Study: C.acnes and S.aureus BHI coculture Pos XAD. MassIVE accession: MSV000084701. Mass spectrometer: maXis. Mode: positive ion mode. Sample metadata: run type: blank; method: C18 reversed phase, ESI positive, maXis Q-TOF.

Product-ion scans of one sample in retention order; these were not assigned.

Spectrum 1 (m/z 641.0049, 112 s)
moz = [337.2097, 602.0244]
y = [37.5, 100.0]

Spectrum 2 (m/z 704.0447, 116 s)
moz = [424.8893, 601.9972, 644.0092, 645.0012, 647.0159]
y = [5.2, 8.0, 100.0, 15.9, 5.3]

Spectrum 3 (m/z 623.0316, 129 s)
moz = [393.9694, 413.9780, 415.9720, 455.9855, 475.9919, 477.9890, 540.0051, 541.0078, 558.0151, 623.0308]
y = [18.9, 13.1, 12.9, 20.5, 20.4, 36.4, 96.6, 12.0, 29.2, 100.0]

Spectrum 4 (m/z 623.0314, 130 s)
moz = [331.9518, 393.9687, 413.9755, 415.9725, 455.9866, 475.9925, 477.9888, 540.0057, 558.0164, 623.0316]
y = [12.1, 17.5, 14.4, 13.8, 18.1, 20.0, 37.5, 99.2, 34.3, 100.0]

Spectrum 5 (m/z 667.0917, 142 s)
moz = [378.9707, 393.9690, 415.9715, 475.9959, 477.9802, 540.0067, 558.0182, 622.0320, 623.0285, 624.0336]
y = [2.3, 2.5, 2.8, 2.4, 3.1, 13.1, 4.4, 100.0, 13.1, 3.3]

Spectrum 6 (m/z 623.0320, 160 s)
moz = [331.9531, 393.9701, 413.9757, 415.9729, 455.9865, 475.9928, 477.9901, 540.0053, 558.0172, 623.0322]
y = [12.3, 20.0, 15.1, 13.3, 19.4, 19.1, 38.9, 95.5, 31.8, 100.0]

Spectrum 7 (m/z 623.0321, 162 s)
moz = [393.9696, 413.9774, 415.9731, 455.9847, 475.9924, 477.9890, 540.0058, 541.0072, 558.0160, 623.0321]
y = [20.1, 13.4, 12.2, 20.2, 24.3, 40.5, 96.6, 12.3, 32.6, 100.0]

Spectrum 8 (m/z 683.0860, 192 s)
moz = [289.9370, 306.0446, 324.9584, 420.8459, 477.9825, 540.0070, 558.0236, 622.0294, 623.0308, 624.0312]
y = [1.9, 2.3, 2.0, 2.3, 4.0, 10.5, 2.2, 100.0, 11.8, 3.4]

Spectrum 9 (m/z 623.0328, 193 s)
moz = [393.9695, 413.9749, 415.9698, 455.9878, 475.9923, 477.9887, 540.0063, 541.0065, 558.0164, 623.0315]
y = [18.1, 12.6, 13.4, 18.3, 20.9, 36.0, 99.4, 12.0, 30.8, 100.0]

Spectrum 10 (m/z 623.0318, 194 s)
moz = [393.9699, 413.9759, 415.9722, 455.9870, 475.9932, 477.9894, 540.0056, 541.0093, 558.0172, 623.0317]
y = [20.7, 14.7, 14.0, 16.6, 22.1, 34.4, 94.3, 13.1, 31.4, 100.0]

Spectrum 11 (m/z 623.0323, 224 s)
moz = [331.9529, 393.9716, 413.9763, 415.9720, 455.9851, 475.9938, 477.9887, 540.0062, 558.0162, 623.0319]
y = [11.7, 21.0, 13.3, 13.0, 19.0, 19.7, 37.4, 100.0, 31.7, 96.6]

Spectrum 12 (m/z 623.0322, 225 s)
moz = [393.9704, 413.9766, 415.9713, 455.9868, 475.9944, 477.9892, 540.0054, 541.0078, 558.0162, 623.0315]
y = [25.5, 13.6, 15.8, 20.0, 20.6, 41.2, 100.0, 12.2, 36.2, 96.8]

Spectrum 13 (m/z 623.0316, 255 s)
moz = [331.9520, 393.9703, 413.9773, 415.9728, 455.9865, 475.9919, 477.9889, 540.0064, 558.0185, 623.0320]
y = [12.0, 19.9, 11.6, 10.8, 18.7, 20.2, 39.4, 91.8, 31.0, 100.0]

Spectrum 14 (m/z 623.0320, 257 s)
moz = [393.9699, 413.9755, 415.9716, 455.9876, 475.9920, 477.9892, 540.0058, 541.0128, 558.0186, 623.0325]
y = [21.3, 14.3, 12.7, 21.1, 21.3, 36.4, 100.0, 11.2, 32.8, 98.8]

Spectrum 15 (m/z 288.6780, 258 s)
moz = [110.0717, 111.0707, 116.0688, 138.0579, 178.1329, 183.1542, 206.1250, 223.1537, 224.1607, 251.1491]
y = [100.0, 9.1, 32.9, 5.3, 47.7, 4.2, 6.4, 92.9, 16.9, 60.6]

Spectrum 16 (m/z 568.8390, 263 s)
moz = [116.0733, 129.1001, 213.0877, 226.1087, 229.1182, 230.1143, 231.1154, 244.1283, 339.2040, 468.2479]
y = [7.2, 14.9, 18.6, 8.7, 7.3, 100.0, 11.9, 9.9, 14.2, 23.2]

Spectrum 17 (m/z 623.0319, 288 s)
moz = [393.9708, 413.9766, 415.9709, 455.9878, 475.9935, 477.9888, 540.0056, 541.0071, 558.0159, 623.0315]
y = [21.1, 10.4, 13.2, 19.5, 20.9, 41.4, 92.7, 13.0, 30.4, 100.0]

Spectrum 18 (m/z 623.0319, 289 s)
moz = [331.9548, 393.9692, 413.9774, 415.9724, 455.9878, 475.9916, 477.9896, 540.0055, 558.0168, 623.0317]
y = [12.0, 24.3, 13.8, 12.6, 19.2, 23.4, 41.5, 99.7, 34.6, 100.0]

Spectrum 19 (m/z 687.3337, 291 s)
moz = [185.0913, 189.0842, 212.1026, 217.0806, 229.1532, 230.1571, 288.1117, 440.2487, 534.2243, 623.0275]
y = [7.0, 8.8, 18.7, 29.2, 100.0, 19.3, 7.4, 10.8, 15.3, 10.2]

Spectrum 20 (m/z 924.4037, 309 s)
moz = [126.0563, 167.0316, 186.0728, 274.0922, 279.0959, 292.1051, 301.0737, 302.0765, 440.2462, 922.0151]
y = [6.2, 5.7, 10.7, 22.6, 6.9, 7.7, 100.0, 13.6, 5.6, 82.5]

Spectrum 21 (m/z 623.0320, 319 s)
moz = [331.9526, 393.9698, 413.9755, 415.9722, 455.9872, 475.9938, 477.9888, 540.0067, 558.0182, 623.0314]
y = [12.7, 22.7, 14.4, 15.2, 18.2, 21.6, 36.4, 100.0, 27.0, 90.1]

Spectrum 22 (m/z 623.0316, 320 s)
moz = [331.9508, 393.9694, 413.9766, 415.9722, 455.9869, 475.9934, 477.9890, 540.0052, 558.0178, 623.0323]
y = [10.9, 18.5, 16.1, 12.6, 21.5, 19.0, 39.3, 100.0, 32.6, 83.6]

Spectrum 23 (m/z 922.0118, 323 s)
moz = [108.0455, 166.0524, 186.0793, 196.0616, 197.0434, 204.0835, 229.1538, 274.0910, 292.0999, 922.0126]
y = [8.6, 7.2, 7.3, 8.0, 13.7, 10.3, 9.2, 18.0, 7.3, 100.0]

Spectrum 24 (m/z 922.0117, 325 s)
moz = [167.0302, 179.0350, 195.1092, 204.0857, 212.1028, 229.1524, 230.1579, 274.0926, 292.1019, 922.0110]
y = [5.6, 5.7, 5.7, 12.3, 5.7, 9.4, 5.5, 24.0, 9.5, 100.0]

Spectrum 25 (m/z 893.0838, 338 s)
moz = [126.0530, 186.0725, 204.0831, 230.1142, 256.0786, 274.0892, 275.1090, 292.1026, 344.1818, 594.3209]
y = [14.7, 18.7, 30.1, 68.2, 12.8, 100.0, 12.7, 55.5, 11.6, 11.8]

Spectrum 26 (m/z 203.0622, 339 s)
moz = [98.0585, 117.0728, 118.0670, 120.9584, 137.0754, 159.0890, 169.0749, 170.0871, 188.0410, 203.0617]
y = [5.5, 6.6, 7.9, 5.2, 5.7, 5.3, 5.6, 9.7, 31.0, 100.0]

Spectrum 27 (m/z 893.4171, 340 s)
moz = [197.0445, 204.0851, 230.1128, 274.0935, 275.0939, 292.1005, 293.1042, 365.2223, 594.3150, 609.3378]
y = [24.4, 48.3, 75.6, 100.0, 27.4, 48.0, 11.3, 17.6, 14.3, 10.8]

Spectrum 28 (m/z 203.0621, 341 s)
moz = [131.9472, 133.0735, 163.0334, 171.0304, 188.0367, 203.0625]
y = [4.7, 5.9, 7.4, 5.1, 27.0, 100.0]

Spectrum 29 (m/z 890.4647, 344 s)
moz = [166.0539, 204.0832, 230.1129, 231.1169, 232.0707, 274.0911, 275.0957, 292.0993, 728.3589, 838.4376]
y = [9.8, 46.0, 88.6, 8.4, 8.8, 100.0, 20.5, 46.4, 9.2, 10.6]

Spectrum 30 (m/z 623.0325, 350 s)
moz = [393.9709, 413.9766, 415.9710, 455.9865, 475.9933, 477.9901, 540.0059, 541.0107, 558.0173, 623.0328]
y = [23.4, 13.4, 16.3, 21.7, 19.8, 37.7, 100.0, 12.9, 31.4, 86.7]

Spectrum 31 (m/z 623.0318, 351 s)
moz = [331.9529, 393.9714, 413.9764, 415.9740, 455.9879, 475.9946, 477.9892, 540.0076, 558.0181, 623.0324]
y = [14.4, 22.3, 17.3, 14.8, 21.4, 21.9, 39.5, 100.0, 32.7, 96.1]

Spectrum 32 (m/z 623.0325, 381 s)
moz = [331.9527, 393.9727, 413.9756, 415.9706, 455.9860, 475.9918, 477.9889, 540.0058, 558.0148, 623.0309]
y = [15.1, 22.3, 14.7, 15.7, 24.1, 24.7, 40.0, 100.0, 35.3, 97.9]

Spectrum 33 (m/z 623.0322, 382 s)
moz = [331.9552, 393.9698, 413.9766, 415.9738, 455.9874, 475.9926, 477.9897, 540.0057, 558.0176, 623.0316]
y = [16.6, 21.4, 11.9, 15.9, 18.4, 25.3, 38.8, 100.0, 30.6, 82.9]

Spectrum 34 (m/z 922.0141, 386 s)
moz = [126.0557, 144.0658, 167.0313, 204.0879, 229.1558, 274.0903, 440.2450, 789.9986, 900.7745, 922.0148]
y = [10.5, 6.2, 7.0, 13.2, 17.1, 24.0, 6.4, 5.8, 5.6, 100.0]

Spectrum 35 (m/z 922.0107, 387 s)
moz = [147.0768, 168.0659, 186.0720, 197.0453, 204.0845, 214.0752, 229.1560, 274.0863, 292.0876, 922.0150]
y = [9.3, 9.5, 7.1, 7.5, 11.3, 7.2, 15.6, 19.8, 6.9, 100.0]

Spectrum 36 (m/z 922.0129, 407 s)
moz = [186.0744, 204.0865, 226.1180, 232.0809, 245.1051, 274.0919, 292.1091, 311.0987, 644.0034, 922.0147]
y = [6.0, 10.9, 8.0, 6.5, 8.0, 13.6, 5.5, 5.7, 5.5, 100.0]

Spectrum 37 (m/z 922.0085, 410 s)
moz = [154.0854, 168.0207, 182.0518, 229.1464, 274.0893, 292.1094, 357.1406, 367.0096, 703.3948, 922.0106]
y = [5.1, 5.6, 6.6, 8.8, 18.7, 6.9, 5.3, 5.8, 5.2, 100.0]

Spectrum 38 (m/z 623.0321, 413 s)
moz = [393.9721, 413.9756, 415.9730, 455.9884, 475.9947, 477.9883, 540.0053, 541.0073, 558.0165, 623.0318]
y = [27.3, 15.3, 13.2, 22.4, 24.7, 39.7, 96.9, 12.6, 33.0, 100.0]

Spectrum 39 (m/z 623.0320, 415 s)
moz = [331.9535, 393.9695, 413.9779, 415.9738, 455.9883, 475.9904, 477.9880, 540.0054, 558.0154, 623.0327]
y = [14.1, 23.4, 15.3, 16.7, 20.3, 21.8, 37.9, 100.0, 29.4, 99.9]

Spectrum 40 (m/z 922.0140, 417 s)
moz = [150.0502, 167.0358, 174.1217, 183.1525, 186.0720, 204.0856, 229.1530, 274.0892, 292.1064, 922.0073]
y = [5.1, 4.9, 5.0, 5.7, 7.8, 8.7, 10.7, 7.2, 8.7, 100.0]

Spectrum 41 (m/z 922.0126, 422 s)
moz = [116.0709, 126.0576, 244.1297, 274.0911, 292.1027, 477.1295, 700.7271, 730.1833, 784.9138, 922.0127]
y = [6.3, 7.6, 9.7, 15.5, 6.3, 6.2, 5.9, 6.6, 6.1, 100.0]

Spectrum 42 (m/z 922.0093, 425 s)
moz = [135.0033, 204.0859, 229.1575, 244.1293, 274.0900, 292.1196, 299.2997, 390.9871, 503.1009, 922.0130]
y = [5.0, 10.6, 9.0, 5.1, 15.9, 7.0, 5.8, 5.3, 4.7, 100.0]

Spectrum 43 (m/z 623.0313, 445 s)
moz = [393.9703, 413.9768, 415.9733, 455.9846, 475.9940, 477.9897, 540.0058, 541.0063, 558.0168, 623.0327]
y = [23.8, 13.8, 15.9, 22.3, 21.8, 37.4, 100.0, 13.3, 31.4, 89.4]

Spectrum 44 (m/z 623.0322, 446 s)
moz = [331.9522, 393.9705, 413.9756, 455.9860, 475.9931, 477.9868, 540.0064, 541.0089, 558.0147, 623.0330]
y = [14.0, 29.9, 14.4, 25.4, 21.6, 42.2, 100.0, 13.4, 28.5, 96.9]

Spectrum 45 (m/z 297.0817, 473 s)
moz = [225.0431, 226.0425, 266.0227, 266.9973, 268.0015, 281.0494, 282.0475, 283.0290, 284.0309, 285.0266]
y = [32.2, 17.7, 20.0, 55.9, 20.8, 26.9, 17.0, 100.0, 26.5, 27.9]

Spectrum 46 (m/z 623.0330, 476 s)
moz = [393.9703, 413.9778, 415.9708, 455.9883, 475.9931, 477.9885, 540.0050, 541.0084, 558.0167, 623.0328]
y = [19.8, 12.5, 14.8, 22.9, 22.3, 40.5, 100.0, 12.4, 31.9, 87.4]

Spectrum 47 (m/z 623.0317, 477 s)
moz = [331.9537, 393.9708, 413.9769, 415.9713, 455.9858, 475.9922, 477.9888, 540.0066, 558.0179, 623.0306]
y = [12.8, 23.2, 15.2, 13.1, 19.6, 22.7, 36.6, 100.0, 33.1, 85.0]

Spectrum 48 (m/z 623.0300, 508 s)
moz = [351.9594, 393.9716, 413.9761, 415.9745, 455.9864, 475.9908, 477.9887, 540.0066, 558.0177, 623.0312]
y = [11.3, 22.7, 13.1, 14.9, 16.1, 27.1, 41.0, 100.0, 35.0, 88.4]

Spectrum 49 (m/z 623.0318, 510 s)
moz = [393.9706, 413.9754, 415.9720, 455.9875, 475.9936, 477.9883, 540.0053, 541.0084, 558.0158, 623.0316]
y = [33.8, 15.9, 15.9, 23.7, 21.9, 39.7, 100.0, 13.3, 38.9, 98.5]

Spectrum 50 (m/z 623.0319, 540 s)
moz = [331.9539, 393.9701, 413.9754, 415.9709, 455.9889, 475.9950, 477.9893, 540.0059, 558.0175, 623.0324]
y = [12.2, 20.3, 14.0, 16.9, 19.5, 26.9, 40.1, 100.0, 31.6, 96.3]

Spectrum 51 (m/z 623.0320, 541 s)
moz = [331.9545, 393.9699, 413.9763, 415.9733, 455.9868, 475.9923, 477.9886, 540.0057, 558.0168, 623.0323]
y = [12.8, 23.4, 12.5, 12.3, 20.6, 23.4, 40.8, 100.0, 33.1, 93.3]

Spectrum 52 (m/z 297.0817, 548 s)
moz = [225.0450, 226.0422, 248.9898, 265.0185, 267.0013, 267.9995, 268.9979, 281.0491, 283.0285, 284.0292]
y = [33.7, 10.6, 13.3, 10.1, 58.9, 24.5, 11.3, 19.2, 100.0, 24.8]

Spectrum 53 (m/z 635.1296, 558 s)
moz = [135.0321, 150.0668, 173.0659, 225.0630, 242.0757, 301.0584, 337.1788, 356.0620, 633.2020, 635.1350]
y = [5.8, 5.7, 6.9, 8.4, 5.8, 5.5, 6.5, 6.0, 6.3, 100.0]

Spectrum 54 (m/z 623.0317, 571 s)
moz = [331.9524, 393.9704, 413.9750, 415.9745, 455.9875, 475.9926, 477.9888, 540.0063, 558.0168, 623.0320]
y = [12.3, 23.9, 15.2, 14.6, 18.1, 26.0, 42.7, 100.0, 34.1, 93.0]

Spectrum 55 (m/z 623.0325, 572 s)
moz = [331.9522, 393.9691, 413.9756, 415.9706, 455.9876, 475.9920, 477.9876, 540.0055, 558.0166, 623.0324]
y = [13.1, 26.2, 16.8, 17.1, 23.3, 25.1, 39.9, 100.0, 29.7, 90.8]

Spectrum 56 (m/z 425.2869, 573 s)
moz = [170.0848, 189.0134, 198.1311, 202.1152, 241.1649, 301.1413, 315.1156, 340.1512, 423.2292, 425.2863]
y = [2.9, 4.2, 2.5, 3.2, 3.4, 5.3, 5.7, 2.9, 4.5, 100.0]

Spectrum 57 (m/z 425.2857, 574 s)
moz = [109.0972, 146.0906, 153.1140, 196.0507, 284.0290, 315.1158, 324.3169, 336.2260, 423.2386, 425.2860]
y = [3.2, 3.9, 3.2, 3.3, 3.4, 6.2, 4.0, 3.4, 3.5, 100.0]

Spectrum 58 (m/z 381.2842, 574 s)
moz = [178.1207, 180.1007, 182.1131, 234.1104, 236.1241, 279.1678, 291.1699, 336.2251, 337.2279, 381.2858]
y = [24.7, 18.2, 18.2, 66.9, 23.3, 25.8, 79.7, 98.8, 17.9, 100.0]

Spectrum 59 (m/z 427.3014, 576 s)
moz = [107.0885, 171.0193, 184.1579, 237.1222, 277.1368, 315.1198, 324.3250, 345.2344, 425.2868, 427.3028]
y = [5.0, 6.6, 5.0, 5.3, 5.2, 18.8, 17.6, 5.4, 46.7, 100.0]

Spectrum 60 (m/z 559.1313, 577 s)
moz = [223.0632, 224.0661, 225.0540, 287.0077, 300.0611, 301.0604, 356.0681, 357.0635, 358.0671, 559.1304]
y = [5.4, 4.3, 5.9, 4.2, 3.9, 4.8, 3.9, 6.4, 3.6, 100.0]

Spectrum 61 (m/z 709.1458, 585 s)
moz = [223.0614, 225.0585, 229.0417, 299.0602, 355.0666, 357.0657, 358.0606, 375.0814, 707.1779, 709.1506]
y = [10.4, 5.3, 4.2, 5.7, 4.8, 4.3, 5.2, 4.3, 4.2, 100.0]

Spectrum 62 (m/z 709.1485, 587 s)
moz = [223.0621, 225.0580, 230.0489, 299.0653, 301.0570, 355.0627, 356.0713, 357.0647, 431.0873, 709.1501]
y = [7.1, 6.8, 4.9, 8.0, 6.1, 5.5, 4.6, 4.7, 4.7, 100.0]

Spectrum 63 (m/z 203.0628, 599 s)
moz = [107.0740, 116.0500, 122.0709, 147.0712, 156.1722, 159.0904, 163.0314, 170.0861, 188.0354, 203.0611]
y = [6.7, 8.0, 6.3, 9.3, 8.3, 12.4, 18.5, 13.1, 20.4, 100.0]

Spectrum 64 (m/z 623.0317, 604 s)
moz = [331.9531, 393.9717, 415.9728, 455.9878, 475.9930, 477.9877, 540.0065, 541.0089, 558.0174, 623.0328]
y = [14.4, 19.6, 15.6, 22.0, 24.1, 45.7, 100.0, 14.9, 27.7, 97.1]

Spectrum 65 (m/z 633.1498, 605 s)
moz = [223.0627, 225.0449, 287.0074, 299.0619, 301.0587, 355.0693, 356.0685, 357.0683, 361.0246, 633.1496]
y = [13.4, 10.9, 6.7, 10.0, 9.3, 9.5, 6.7, 15.7, 7.6, 100.0]

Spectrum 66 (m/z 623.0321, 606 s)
moz = [393.9669, 413.9789, 415.9760, 455.9868, 475.9938, 477.9883, 540.0069, 541.0082, 558.0176, 623.0330]
y = [20.1, 13.0, 12.6, 19.2, 20.5, 37.0, 91.6, 15.6, 31.3, 100.0]

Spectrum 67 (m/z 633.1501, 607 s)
moz = [223.0610, 225.0562, 285.0091, 287.0059, 299.0614, 301.0581, 355.0686, 356.0688, 357.0666, 633.1484]
y = [7.7, 6.8, 6.1, 6.0, 8.2, 8.4, 7.6, 8.3, 15.9, 100.0]

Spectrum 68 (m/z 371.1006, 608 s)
moz = [266.9977, 268.9801, 283.0276, 285.0094, 286.0125, 287.0049, 299.0622, 300.0622, 303.0190, 369.2951]
y = [38.7, 23.8, 19.6, 100.0, 20.9, 15.8, 67.6, 17.3, 36.2, 47.8]

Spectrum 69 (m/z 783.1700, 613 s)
moz = [223.0629, 299.0589, 300.0680, 301.0623, 355.0639, 356.0709, 357.0637, 361.0233, 374.0811, 783.1675]
y = [6.5, 14.2, 4.4, 8.0, 9.7, 10.3, 9.2, 10.0, 4.7, 100.0]

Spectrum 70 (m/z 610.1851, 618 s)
moz = [167.0559, 239.0936, 240.0947, 285.0070, 299.0606, 300.0634, 303.0201, 355.0686, 356.0721, 418.9935]
y = [44.0, 63.2, 26.1, 53.0, 51.4, 19.3, 18.2, 100.0, 26.8, 15.2]

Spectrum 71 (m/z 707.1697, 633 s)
moz = [223.0627, 225.0550, 299.0603, 301.0567, 355.0695, 356.0677, 357.0689, 360.0285, 361.0290, 707.1702]
y = [8.9, 6.9, 9.2, 8.4, 14.2, 14.1, 16.4, 8.0, 9.7, 100.0]

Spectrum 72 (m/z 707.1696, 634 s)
moz = [223.0621, 285.0095, 299.0616, 300.0602, 301.0583, 355.0689, 356.0697, 357.0675, 361.0256, 707.1683]
y = [8.3, 6.8, 10.8, 7.1, 6.9, 10.7, 9.1, 17.0, 9.8, 100.0]

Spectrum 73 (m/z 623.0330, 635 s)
moz = [331.9535, 393.9707, 413.9805, 415.9724, 455.9859, 475.9951, 477.9897, 540.0059, 558.0112, 623.0341]
y = [12.3, 17.6, 11.7, 16.0, 19.0, 26.2, 40.2, 100.0, 34.9, 99.9]

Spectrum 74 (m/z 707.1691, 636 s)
moz = [223.0630, 299.0614, 300.0619, 301.0595, 355.0695, 356.0696, 357.0674, 359.0283, 361.0261, 707.1700]
y = [8.0, 10.0, 6.6, 6.9, 11.5, 10.1, 15.2, 7.1, 8.2, 100.0]

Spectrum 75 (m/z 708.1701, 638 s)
moz = [223.0620, 299.0605, 301.0595, 355.0697, 356.0682, 357.0663, 358.0677, 359.0296, 361.0276, 708.1706]
y = [5.9, 5.7, 6.5, 6.0, 6.5, 12.0, 8.9, 5.2, 6.9, 100.0]

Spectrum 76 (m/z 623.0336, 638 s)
moz = [351.9597, 393.9691, 415.9745, 455.9889, 475.9951, 477.9889, 540.0072, 541.0079, 558.0176, 623.0342]
y = [14.3, 23.3, 13.4, 15.3, 28.0, 32.7, 90.9, 10.3, 35.1, 100.0]

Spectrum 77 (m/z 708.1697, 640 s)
moz = [225.0435, 285.0092, 299.0635, 301.0629, 355.0681, 356.0702, 357.0681, 361.0237, 362.0219, 708.1726]
y = [8.8, 6.2, 5.8, 9.8, 6.9, 6.3, 12.8, 11.7, 6.8, 100.0]

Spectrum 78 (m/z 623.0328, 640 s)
moz = [393.9695, 413.9767, 415.9759, 455.9832, 475.9963, 477.9890, 540.0076, 541.0105, 558.0141, 623.0314]
y = [21.5, 13.4, 17.5, 20.1, 21.2, 33.7, 98.6, 11.8, 32.2, 100.0]

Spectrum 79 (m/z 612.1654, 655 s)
moz = [223.0624, 224.0640, 225.0426, 281.0507, 285.0093, 299.0597, 300.0582, 355.0689, 356.0727, 373.0790]
y = [67.2, 14.5, 39.7, 11.3, 10.1, 100.0, 19.3, 53.2, 28.0, 12.1]

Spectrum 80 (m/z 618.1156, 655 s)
moz = [299.0669, 393.9695, 457.9829, 477.9933, 540.0024, 558.0188, 559.5125, 615.5772, 616.5845, 618.1197]
y = [13.9, 12.6, 12.5, 29.7, 74.5, 24.7, 20.6, 36.0, 16.2, 100.0]

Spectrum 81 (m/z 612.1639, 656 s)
moz = [223.0633, 224.0639, 225.0427, 281.0481, 285.0098, 299.0614, 300.0628, 301.0571, 355.0680, 356.0694]
y = [55.5, 14.5, 42.3, 10.4, 21.8, 100.0, 27.1, 13.8, 51.7, 18.4]

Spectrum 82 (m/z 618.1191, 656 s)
moz = [299.0601, 413.9830, 455.9847, 477.9924, 540.0071, 558.0129, 559.5178, 615.5785, 616.5809, 618.1177]
y = [16.0, 15.8, 17.1, 38.7, 74.6, 27.6, 26.8, 33.6, 21.2, 100.0]

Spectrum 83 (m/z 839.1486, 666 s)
moz = [359.0573, 467.1065, 541.1167, 542.1273, 781.0769, 781.1880, 782.1906, 783.1898, 784.1869, 785.1795]
y = [3.1, 2.6, 4.7, 2.1, 3.7, 100.0, 67.8, 51.3, 20.6, 6.3]

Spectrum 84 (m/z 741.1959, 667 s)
moz = [167.0539, 225.0426, 239.0934, 299.0608, 300.0632, 301.0579, 355.0701, 359.0271, 360.0266, 415.0338]
y = [49.3, 23.8, 30.4, 100.0, 21.6, 20.1, 21.4, 50.5, 17.4, 26.8]

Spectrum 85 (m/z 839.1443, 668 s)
moz = [359.0535, 371.0927, 467.1043, 541.1152, 781.0641, 781.1885, 782.1873, 783.1913, 784.1940, 785.1824]
y = [3.8, 1.9, 2.0, 4.1, 3.2, 100.0, 60.1, 55.6, 20.5, 5.0]

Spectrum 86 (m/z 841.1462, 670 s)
moz = [239.0931, 781.1855, 782.1852, 783.0632, 783.1821, 784.1803, 785.1855, 786.2011, 787.1660, 841.1514]
y = [3.3, 100.0, 68.5, 4.3, 56.8, 33.4, 12.9, 7.1, 3.4, 9.8]

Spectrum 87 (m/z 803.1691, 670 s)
moz = [285.0367, 359.0582, 360.0512, 361.0467, 467.1031, 468.0976, 469.0981, 541.1210, 542.1177, 543.1195]
y = [32.6, 31.7, 14.5, 13.3, 74.7, 36.5, 26.3, 100.0, 63.3, 22.8]

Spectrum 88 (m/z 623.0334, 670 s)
moz = [331.9519, 393.9726, 415.9685, 455.9840, 475.9952, 477.9887, 540.0057, 541.0101, 558.0124, 623.0343]
y = [20.9, 32.3, 23.7, 30.4, 26.5, 38.6, 100.0, 13.3, 27.8, 78.1]

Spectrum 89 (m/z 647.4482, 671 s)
moz = [106.9644, 173.1129, 391.2041, 413.2218, 467.3634, 475.3406, 476.3385, 489.3499, 505.2416, 647.4466]
y = [5.2, 7.2, 21.2, 4.9, 12.2, 13.0, 5.1, 9.5, 4.8, 100.0]

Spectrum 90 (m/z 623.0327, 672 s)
moz = [353.9544, 393.9698, 413.9732, 455.9895, 475.9950, 477.9897, 540.0067, 541.0099, 558.0150, 623.0278]
y = [12.3, 25.8, 15.6, 15.3, 14.7, 35.7, 100.0, 16.5, 22.9, 80.1]

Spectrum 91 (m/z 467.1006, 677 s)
moz = [174.0021, 192.0205, 219.0647, 227.0453, 262.0152, 310.0973, 341.2220, 347.1601, 360.0173, 467.1026]
y = [5.3, 5.4, 6.3, 9.3, 5.5, 5.3, 6.0, 5.4, 5.5, 100.0]

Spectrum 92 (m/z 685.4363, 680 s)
moz = [163.0765, 175.0321, 297.1475, 394.1183, 429.2365, 515.3776, 685.4365]
y = [1.1, 1.0, 1.0, 0.9, 1.0, 4.6, 100.0]

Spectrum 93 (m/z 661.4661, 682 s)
moz = [405.2216, 406.2348, 439.2013, 489.3586, 490.3489, 495.2614, 496.2755, 551.3256, 607.3915, 661.4695]
y = [23.1, 14.1, 33.5, 31.5, 9.3, 50.4, 19.3, 43.0, 17.0, 100.0]

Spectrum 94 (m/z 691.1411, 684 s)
moz = [223.0622, 225.0441, 299.0606, 300.0588, 301.0563, 355.0720, 358.0652, 687.4740, 688.4687, 691.1380]
y = [5.3, 5.4, 4.8, 4.8, 7.3, 5.9, 4.7, 14.1, 9.4, 100.0]

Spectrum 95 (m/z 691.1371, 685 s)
moz = [223.0648, 224.0602, 225.0542, 299.0576, 300.0629, 301.0578, 355.0599, 357.0660, 687.4457, 691.1387]
y = [5.3, 5.3, 3.2, 10.9, 4.1, 6.5, 3.2, 4.9, 6.0, 100.0]

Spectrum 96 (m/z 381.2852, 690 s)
moz = [112.0778, 178.0844, 180.1008, 206.1188, 225.1570, 234.1121, 291.1710, 292.1775, 336.2281, 381.2824]
y = [17.1, 22.2, 20.9, 17.0, 15.7, 21.4, 82.6, 17.6, 83.0, 100.0]

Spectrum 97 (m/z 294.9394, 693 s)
moz = [124.0741, 125.0682, 135.0795, 164.9942, 217.0022, 221.1617, 249.1591, 250.1136, 250.1657, 267.0999]
y = [6.7, 12.6, 6.6, 8.8, 7.3, 48.2, 100.0, 7.7, 36.1, 6.6]

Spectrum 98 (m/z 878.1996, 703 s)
moz = [359.0544, 360.0536, 433.0710, 434.0707, 435.0699, 467.0999, 468.1002, 541.1206, 542.1208, 543.1148]
y = [29.2, 16.4, 23.5, 11.2, 11.4, 44.6, 17.2, 100.0, 44.0, 32.5]

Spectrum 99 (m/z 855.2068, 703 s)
moz = [299.0603, 300.0621, 355.0686, 356.0687, 357.0674, 359.0250, 360.0271, 361.0250, 373.0905, 855.2062]
y = [13.7, 6.5, 23.5, 15.2, 14.8, 10.4, 7.9, 6.8, 6.5, 100.0]

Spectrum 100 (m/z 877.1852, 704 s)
moz = [359.0554, 433.0749, 434.0760, 467.0988, 468.1064, 469.1033, 541.1216, 542.1206, 543.1176, 615.1425]
y = [39.9, 35.1, 11.8, 40.8, 16.3, 10.1, 100.0, 48.7, 32.2, 12.6]
